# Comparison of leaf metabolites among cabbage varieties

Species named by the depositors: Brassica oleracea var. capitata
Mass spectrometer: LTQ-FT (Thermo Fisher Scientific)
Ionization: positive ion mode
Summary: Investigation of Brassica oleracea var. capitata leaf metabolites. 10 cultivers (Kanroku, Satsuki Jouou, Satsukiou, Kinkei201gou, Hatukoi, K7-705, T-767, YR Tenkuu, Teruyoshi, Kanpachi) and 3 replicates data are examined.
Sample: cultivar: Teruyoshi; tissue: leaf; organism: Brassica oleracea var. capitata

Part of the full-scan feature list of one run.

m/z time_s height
540.631 2811 6.5e3
608.267 2813 9.5e3
381.025 2813 6.3e3
327.271 2815 3.1e4
643.588 2815 8.1e3
1118.764 2815 7.9e3
382.029 2817 3.0e4
266.232 2817 2.0e4
378.018 2817 1.4e4
1101.614 2817 1.1e4
284.295 2817 8.1e3
657.265 2817 6.6e3
740.486 2817 5.8e3
308.000 2820 3.1e4
556.173 2820 1.9e4
811.440 2820 7.5e3
554.166 2820 6.9e3
1125.724 2822 1.1e4
1101.768 2822 7.6e3
554.186 2822 6.8e3
537.149 2824 2.1e4
223.523 2824 1.2e4
311.994 2824 1.0e4
338.341 2828 1.3e4
1104.706 2828 1.2e4
249.206 2828 1.2e4
1038.489 2828 7.8e3
327.271 2829 3.2e4
266.232 2829 2.3e4
726.344 2829 2.1e4
554.156 2829 8.3e3
710.475 2829 7.2e3
1124.537 2831 8.5e3
812.419 2833 9.3e3
540.622 2833 8.1e3
380.015 2833 5.6e3
235.165 2835 2.1e4
519.139 2835 8.1e3
609.238 2837 1.3e4
810.955 2837 7.6e3
381.027 2837 6.8e3
640.286 2837 6.6e3
739.455 2838 8.7e3
610.213 2838 6.5e3
377.010 2838 4.6e3
266.232 2840 2.1e4
327.271 2842 2.5e4
223.520 2842 9.6e3
1102.616 2842 9.2e3
732.481 2844 1.2e4
235.165 2848 1.7e4
694.453 2848 1.0e4
345.282 2849 1.7e4
630.191 2849 1.4e4
810.454 2849 1.1e4
379.048 2849 9.2e3
683.465 2851 7.9e3
380.038 2853 2.6e4
811.902 2853 1.1e4
1127.691 2853 6.9e3
327.271 2855 3.4e4
378.019 2855 2.1e4
376.022 2855 1.9e4
1101.632 2855 1.3e4
235.174 2855 1.1e4
643.586 2855 1.1e4
540.622 2855 1.0e4
680.481 2855 9.7e3
308.000 2857 3.2e4
266.232 2857 2.3e4
524.371 2857 1.1e4
756.514 2857 6.9e3
612.289 2858 9.9e3
540.927 2858 7.6e3
632.400 2860 1.6e4
391.284 2860 1.2e4
1101.616 2860 9.9e3
480.157 2862 9.4e3
376.051 2862 7.0e3
551.853 2864 2.1e4
657.265 2864 8.1e3
631.397 2867 3.1e4
345.282 2867 1.7e4
810.956 2867 1.2e4
1139.730 2867 7.2e3
608.268 2867 7.1e3
1495.790 2869 1.6e4
1219.778 2871 1.2e4
634.453 2871 9.7e3
310.310 2873 1.4e4
327.271 2874 3.0e4
721.444 2874 1.3e4
381.025 2874 8.1e3
235.165 2876 2.1e4
1066.640 2876 1.6e4
726.301 2876 8.7e3
311.995 2878 1.0e4
609.238 2878 8.0e3
382.029 2880 2.6e4
269.813 2880 1.2e4
